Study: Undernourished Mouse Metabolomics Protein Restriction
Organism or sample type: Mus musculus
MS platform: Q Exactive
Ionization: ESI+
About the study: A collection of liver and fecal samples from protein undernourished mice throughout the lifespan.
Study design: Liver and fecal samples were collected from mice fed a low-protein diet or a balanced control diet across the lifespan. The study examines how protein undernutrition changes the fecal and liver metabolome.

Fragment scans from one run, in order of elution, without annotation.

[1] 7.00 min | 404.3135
Dominant [> 33 %]:
93.0728,121.1050,351.2633,369.2747
Intermediate [8–33 %]:
55.0561,67.0564,69.0721,79.0566,81.0724,83.0880,91.0571,95.0884,105.0732,107.0888,109.1047,133.1055,135.1213,147.1210,149.1370,277.2242
Minor [≤ 8 %]:
97.0678,119.0895

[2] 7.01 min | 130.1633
Dominant [> 33 %]:
88.1148,130.1632
Intermediate [8–33 %]:
74.0989,87.0068,113.9674
Minor [≤ 8 %]:
57.0695,57.0718,74.0260,78.0012,84.0837,85.0424,86.0992,89.9437,96.0125,107.9245,112.0792

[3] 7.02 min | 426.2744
Dominant [> 33 %]:
285.2511
Intermediate [8–33 %]:
57.0719,62.0621,71.0878,85.1039,95.0884,254.2558
Minor [≤ 8 %]:
55.0562,57.0355,67.0564,69.0720,81.0725,83.0881,97.1040,98.9873,109.1046,155.0153,211.2127,365.2201,408.2636,426.2730

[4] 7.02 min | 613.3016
Dominant [> 33 %]:
126.0260,462.2817,480.2906,498.3054
Intermediate [8–33 %]:
81.0724,93.0729,105.0730,107.0885,119.0893,143.0898,145.1056,157.1065,159.1220,185.1380,199.1546,208.0702,209.1390,213.1689,227.1506,319.2515,337.2624,516.3133

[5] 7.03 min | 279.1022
Dominant [> 33 %]:
149.0280,219.0636,279.1019
Intermediate [8–33 %]:
201.0529
Minor [≤ 8 %]:
57.0720,67.0564,81.0723,95.0884,109.1044,121.0316,148.0518,173.0566

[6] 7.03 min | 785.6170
Dominant [> 33 %]:
357.2893
Intermediate [8–33 %]:
81.0724,95.0884,107.0890,121.1047,135.1209,147.1213,339.2782
Minor [≤ 8 %]:
67.0564,93.0728,105.0731,109.1046,119.0894,133.1054,149.1370,161.1372,175.1536,215.1859,221.1601,247.1771,321.2679,375.2996

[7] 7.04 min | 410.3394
Dominant [> 33 %]:
357.2897
Intermediate [8–33 %]:
67.0564,81.0724,93.0729,95.0885,109.1045,149.1367,339.2787
Minor [≤ 8 %]:
84.0834,105.0730,107.0890,119.0890,121.1042,133.1061,135.1210,145.1055,161.1390,228.2185,275.2108,342.9973

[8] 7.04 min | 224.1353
Dominant [> 33 %]:
93.0728,113.9672,165.0598,224.1351
Intermediate [8–33 %]:
56.9442,58.0671,60.0828,72.9393,79.0567,91.0570,97.9717,121.0687,141.9629,159.9742
Minor [≤ 8 %]:
53.0405,95.0521,105.0479,119.0529,131.9785,155.9796,177.9619,200.9790

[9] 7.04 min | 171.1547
Dominant [> 33 %]:
72.0467,89.0737,171.1546
Intermediate [8–33 %]:
55.0562,83.0881
Minor [≤ 8 %]:
100.1154

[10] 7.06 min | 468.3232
Dominant [> 33 %]:
86.0991,104.1103,184.0791,468.3227
Intermediate [8–33 %]:
60.0829,125.0037,450.3122
Minor [≤ 8 %]:
57.0718,67.0564,71.0752,71.0878,95.0885,98.9873,285.2513

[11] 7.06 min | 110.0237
Dominant [> 33 %]:
87.0067
Intermediate [8–33 %]:
78.0011
Minor [≤ 8 %]:
88.0067,96.0123

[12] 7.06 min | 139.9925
Dominant [> 33 %]:
116.9756
Intermediate [8–33 %]:
57.9367,58.0671,83.0629
Minor [≤ 8 %]:
50.9061,52.9711,52.9958,57.9392,69.9078,100.9009

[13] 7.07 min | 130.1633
Dominant [> 33 %]:
87.0068,88.1149,130.1632
Intermediate [8–33 %]:
57.0720,74.0988,78.0011,113.9673
Minor [≤ 8 %]:
74.0260,84.0835,86.0090,86.0993,96.0125,112.9706

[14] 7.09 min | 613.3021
Dominant [> 33 %]:
126.0259,462.2812,480.2937,498.3036
Intermediate [8–33 %]:
81.0724,95.0887,105.0731,107.0889,119.0894,145.1059,157.1061,159.1222,185.1383,199.1543,208.0700,209.1392,213.1719,227.1492,227.1875,319.2516,337.2644,516.3161

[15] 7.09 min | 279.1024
Dominant [> 33 %]:
149.0281,219.0637,279.1019
Intermediate [8–33 %]:
201.0527
Minor [≤ 8 %]:
57.0720,67.0561,73.9455,81.0723,85.9087,89.0009,95.0883,152.0818,173.0571,271.7818

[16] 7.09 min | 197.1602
Dominant [> 33 %]:
57.0719,141.0955,197.1599
Intermediate [8–33 %]:
83.0517,95.0885
Minor [≤ 8 %]:
67.0565,81.0725,99.0836,123.0841,127.0794

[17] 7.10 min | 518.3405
Dominant [> 33 %]:
86.0991,104.1103,184.0793,518.3381
Intermediate [8–33 %]:
60.0829,95.0888,125.0038,500.3279
Minor [≤ 8 %]:
55.0562,66.9157,71.0752,81.0722,104.9656,110.0706,121.1035,300.7756,321.3135,328.3194

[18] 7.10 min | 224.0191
Dominant [> 33 %]:
79.0567,93.0728,113.9674,121.0686,141.9631,159.9742,165.0598
Intermediate [8–33 %]:
56.9443,58.0672,60.0829,72.9395,91.0571,97.9719,119.0531,131.9786,155.9795,200.9788
Minor [≤ 8 %]:
90.9506,95.0521,103.0576,105.0478,177.9624

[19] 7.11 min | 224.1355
Dominant [> 33 %]:
93.0728,113.9673,165.0597,224.1350
Intermediate [8–33 %]:
56.9443,58.0672,72.9395,79.0567,91.0571,97.9717,121.0686,141.9630,159.9742
Minor [≤ 8 %]:
53.0405,60.0829,95.0521,105.0479,119.0527,131.9784,155.9798,177.9619,200.9791

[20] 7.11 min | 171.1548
Dominant [> 33 %]:
72.0467,89.0737,171.1545
Intermediate [8–33 %]:
55.0562,83.0880

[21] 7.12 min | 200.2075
Dominant [> 33 %]:
200.2072
Intermediate [8–33 %]:
88.0785,130.1632,144.1429
Minor [≤ 8 %]:
55.9363,57.0718,65.9452,70.0673,71.0515,74.0987,75.0659,128.9547,135.9492,146.9662,176.9774

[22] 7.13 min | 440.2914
Dominant [> 33 %]:
299.2674
Intermediate [8–33 %]:
57.0355,57.0719,71.0878,81.0724,95.0885
Minor [≤ 8 %]:
55.0562,67.0564,69.0721,83.0881,85.1039,97.1042,109.1046,123.1207,268.2722

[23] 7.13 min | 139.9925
Dominant [> 33 %]:
116.9756
Intermediate [8–33 %]:
57.9370,58.0672
Minor [≤ 8 %]:
55.0311,57.9393,60.0211,70.0674,83.0629,96.0840,110.0876

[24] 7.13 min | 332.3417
Dominant [> 33 %]:
58.0672,91.0571,332.3411
Intermediate [8–33 %]:
240.2758
Minor [≤ 8 %]:
203.1343

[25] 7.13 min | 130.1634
Dominant [> 33 %]:
87.0068,88.1148,130.1631
Intermediate [8–33 %]:
57.0720,74.0986,78.0012,113.9672
Minor [≤ 8 %]:
68.0926,74.0258,84.0834,86.0090,86.0994,96.0120

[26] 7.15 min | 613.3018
Dominant [> 33 %]:
126.0259,462.2818,480.2928,498.3029
Intermediate [8–33 %]:
93.0726,107.0889,119.0892,126.0343,145.1051,157.1064,159.1221,171.1228,183.1226,199.1540,208.0699,209.1388,213.1701,227.1511,227.1876,319.2514,337.2624,516.3140

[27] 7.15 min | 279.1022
Dominant [> 33 %]:
149.0281,219.0637,279.1018
Intermediate [8–33 %]:
67.0564,81.0723,95.0885,201.0527
Minor [≤ 8 %]:
57.0718,69.0722,73.9251,79.0566,83.0887,93.0731,113.9410,121.0317,144.0709,161.1390,167.0880,173.0567

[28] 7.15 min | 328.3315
Dominant [> 33 %]:
100.0788,310.3202
Intermediate [8–33 %]:
55.0563,56.0514,67.0564,69.0720,72.0468,81.0724,83.0882,95.0885,135.0844,292.3091
Minor [≤ 8 %]:
57.0720,79.0568,82.0674,86.0626,90.0911,90.9226,93.0727,98.9872,280.3091,293.2216

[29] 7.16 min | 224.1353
Dominant [> 33 %]:
93.0728,113.9673,159.9742,165.0597,224.1351
Intermediate [8–33 %]:
56.9442,58.0672,72.9393,79.0567,91.0571,97.9717,121.0685,131.9782,141.9629
Minor [≤ 8 %]:
60.0828,90.9505,95.0520,103.0575,119.0529,155.9795,177.9617,200.9783

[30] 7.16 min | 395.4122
Dominant [> 33 %]:
58.0672,84.0834,123.1207,395.4113
Intermediate [8–33 %]:
81.0724
Minor [≤ 8 %]:
57.0719,67.0564,95.0884,256.2713,322.3199,378.3848

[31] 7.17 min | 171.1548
Dominant [> 33 %]:
72.0466,89.0737,171.1545
Intermediate [8–33 %]:
55.0562,83.0881
Minor [≤ 8 %]:
67.9125,100.9422,104.1008

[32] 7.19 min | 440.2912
Dominant [> 33 %]:
299.2670
Intermediate [8–33 %]:
57.0720,71.0877,95.0886
Minor [≤ 8 %]:
55.0563,57.0355,67.0564,69.0720,79.0563,81.0724,83.0883,85.1037,109.1046,136.9280,137.1368,243.2382,251.2975,268.2735

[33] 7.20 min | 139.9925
Dominant [> 33 %]:
116.9756
Intermediate [8–33 %]:
57.9368,58.0672,70.0673
Minor [≤ 8 %]:
58.0696,69.0719,83.0626,123.0952

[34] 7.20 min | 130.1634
Dominant [> 33 %]:
87.0068,88.1148,130.1632
Intermediate [8–33 %]:
57.0720,74.0988,78.0012,113.9674
Minor [≤ 8 %]:
61.0611,63.0960,74.0259,81.0230,84.0833,86.0090,96.0125

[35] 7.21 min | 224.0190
Dominant [> 33 %]:
93.0728,113.9673,121.0686,141.9630,159.9741,165.0598
Intermediate [8–33 %]:
56.9443,58.0672,60.0828,72.9394,79.0567,91.0570,97.9718,119.0529,131.9784,155.9794,200.9788
Minor [≤ 8 %]:
74.9550,90.9504,95.0519,103.0574,177.9612

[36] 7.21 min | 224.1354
Dominant [> 33 %]:
93.0728,113.9673,159.9742,165.0598,224.1349
Intermediate [8–33 %]:
56.9443,58.0671,60.0827,72.9395,79.0567,91.0571,97.9719,119.0527,121.0686,131.9784,141.9630,155.9797
Minor [≤ 8 %]:
73.0670,90.9505,95.0523,177.9623,200.9782

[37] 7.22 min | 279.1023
Dominant [> 33 %]:
149.0280,219.0633,279.1018
Intermediate [8–33 %]:
67.0564,201.0525
Minor [≤ 8 %]:
50.0486,57.0715,81.0723,95.0882,107.0888,109.1047,115.8697,173.0569

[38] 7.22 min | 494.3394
Dominant [> 33 %]:
86.0991,104.1102,184.0791
Intermediate [8–33 %]:
60.0828,125.0039,494.3381
Minor [≤ 8 %]:
55.0563,67.0100,67.0561,69.0721,71.0752,81.0720,83.0881,109.1050,223.7526,476.3282

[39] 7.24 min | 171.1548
Dominant [> 33 %]:
72.0466,89.0737,171.1545
Intermediate [8–33 %]:
55.0562,83.0879
Minor [≤ 8 %]:
55.0537,57.0745,58.0335,130.9694

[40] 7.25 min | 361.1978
Dominant [> 33 %]:
67.0564,79.0567,91.0570,105.0731,119.0893,133.1054,189.1697,297.1976
Intermediate [8–33 %]:
55.0562,69.0720,71.0151,81.0724,83.0516,93.0727,95.0885,107.0889,109.1044,119.0198,147.1210,231.1815,249.1930,313.1935

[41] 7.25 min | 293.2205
Dominant [> 33 %]:
81.0725,93.0728,219.1808,275.2095
Intermediate [8–33 %]:
55.0561,57.0355,67.0564,69.0720,79.0566,91.0572,95.0520,95.0886,105.0732,107.0888,109.0679,109.1048,119.0891,121.1056,131.0895,133.1051,159.1222,293.2221

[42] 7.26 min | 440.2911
Dominant [> 33 %]:
299.2672
Intermediate [8–33 %]:
57.0719,62.0621,71.0877,95.0884,268.2716
Minor [≤ 8 %]:
55.0561,57.0354,67.0564,69.0721,81.0724,83.0880,85.1038,97.1042,98.9871,109.1045,111.1201,123.1206,155.0153,379.2348,422.2785,440.2901

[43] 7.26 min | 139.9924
Dominant [> 33 %]:
116.9756
Intermediate [8–33 %]:
57.9368,58.0672,70.0673,83.0630
Minor [≤ 8 %]:
55.0310,69.0722,139.9921

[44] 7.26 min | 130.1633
Dominant [> 33 %]:
87.0067,88.1148,130.1631
Intermediate [8–33 %]:
57.0719,74.0987,78.0011,113.9672
Minor [≤ 8 %]:
74.0260,84.0833,86.0091,86.0989,96.0123,115.9738

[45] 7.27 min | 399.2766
Dominant [> 33 %]:
135.0847
Intermediate [8–33 %]:
107.0524,354.2171
Minor [≤ 8 %]:
53.9959,105.9610,110.1465,219.0364,306.2817

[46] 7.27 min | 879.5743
Dominant [> 33 %]:
299.2669,422.2790,440.2903
Intermediate [8–33 %]:
57.0719,62.0622,71.0878,95.0887,268.2711
Minor [≤ 8 %]:
58.0230,59.9413,67.0563,69.0720,87.9353,98.9866,109.0173,126.0879,157.0151,276.1768,299.3003,823.9072

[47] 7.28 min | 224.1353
Dominant [> 33 %]:
93.0728,113.9673,159.9741,165.0597,224.1350
Intermediate [8–33 %]:
56.9442,58.0671,60.0828,72.9393,79.0566,91.0570,97.9719,121.0686,131.9782,141.9630
Minor [≤ 8 %]:
53.0405,73.0672,95.0518,119.0528,155.9796,177.9617,200.9787

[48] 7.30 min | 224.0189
Dominant [> 33 %]:
93.0728,113.9673,141.9630,159.9742,165.0598
Intermediate [8–33 %]:
56.9442,58.0671,60.0828,72.9393,79.0566,91.0570,97.9717,119.0528,121.0686,131.9783,155.9801,200.9789
Minor [≤ 8 %]:
73.0671,95.0520,103.0573,105.0479,177.9617

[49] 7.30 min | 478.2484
Dominant [> 33 %]:
337.2839,435.2042,478.2478
Intermediate [8–33 %]:
55.0563,57.0354,67.0564,69.0720,79.0566,81.0724,91.0569,95.0883,109.1049,337.3226
Minor [≤ 8 %]:
83.0882,107.0884,110.1070,123.9726,149.1001,317.1512,406.3508

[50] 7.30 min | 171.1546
Dominant [> 33 %]:
72.0467,89.0737,171.1545
Intermediate [8–33 %]:
55.0562,83.0880

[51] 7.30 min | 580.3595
Dominant [> 33 %]:
76.0239,81.0724,95.0884,162.0270,179.0539
Intermediate [8–33 %]:
67.0564,69.0721,79.0567,84.0470,93.0726,107.0889,109.1047,116.0201,121.1047,130.0547,137.1365,144.0166,149.1373,233.0662,308.1002
Minor [≤ 8 %]:
424.2817,580.3544

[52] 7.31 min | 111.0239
Dominant [> 33 %]:
88.0071,97.0127
Intermediate [8–33 %]:
70.0673
Minor [≤ 8 %]:
68.0520,79.0014,83.0630,87.0067

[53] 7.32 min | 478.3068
Dominant [> 33 %]:
337.2841
Intermediate [8–33 %]:
55.0563,67.0565,69.0721,81.0725,93.0729,95.0887,435.2048
Minor [≤ 8 %]:
51.9112,57.0356,61.9281,79.0567,83.0882,97.0679,97.1043,107.0243,109.1045,114.9371,123.1208,280.8383

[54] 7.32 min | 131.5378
Dominant [> 33 %]:
86.0992,88.0071,97.0127
Intermediate [8–33 %]:
115.9678
Minor [≤ 8 %]:
69.0722,79.0015,88.1148,89.1179,100.0172,106.0182,116.9757

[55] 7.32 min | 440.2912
Dominant [> 33 %]:
299.2676
Intermediate [8–33 %]:
57.0720,62.0622,71.0878,85.1037,268.2707
Minor [≤ 8 %]:
55.0563,57.0355,67.0565,69.0721,81.0724,83.0885,95.0887,97.1045,98.9873,109.1046,155.0155,379.2365,422.2797,440.2894

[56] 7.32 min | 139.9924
Dominant [> 33 %]:
58.0672,116.9756
Intermediate [8–33 %]:
57.9369,70.0673,83.0630
Minor [≤ 8 %]:
63.0072,71.0248,112.1039

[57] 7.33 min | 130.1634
Dominant [> 33 %]:
87.0068,88.1148,130.1631
Intermediate [8–33 %]:
74.0987,78.0012,113.9674
Minor [≤ 8 %]:
57.0719,67.0106,74.0259,84.0833,86.0090,86.0992,96.0125,112.9705

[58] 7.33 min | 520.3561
Dominant [> 33 %]:
184.0791
Intermediate [8–33 %]:
86.0991,125.0039
Minor [≤ 8 %]:
60.0829,104.1103,520.3547

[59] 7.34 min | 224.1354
Dominant [> 33 %]:
93.0728,113.9673,141.9630,159.9740,165.0597,224.1350
Intermediate [8–33 %]:
56.9442,58.0672,72.9394,79.0566,91.0571,97.9719,119.0527,121.0687,131.9784,200.9786
Minor [≤ 8 %]:
53.0404,60.0830,105.0480,137.9686,155.9796,177.9620

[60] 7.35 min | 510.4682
Dominant [> 33 %]:
149.1007,189.1335
Intermediate [8–33 %]:
175.1170,203.1494,411.3741
Minor [≤ 8 %]:
69.0720,106.9254,109.8840,328.1476,369.9042
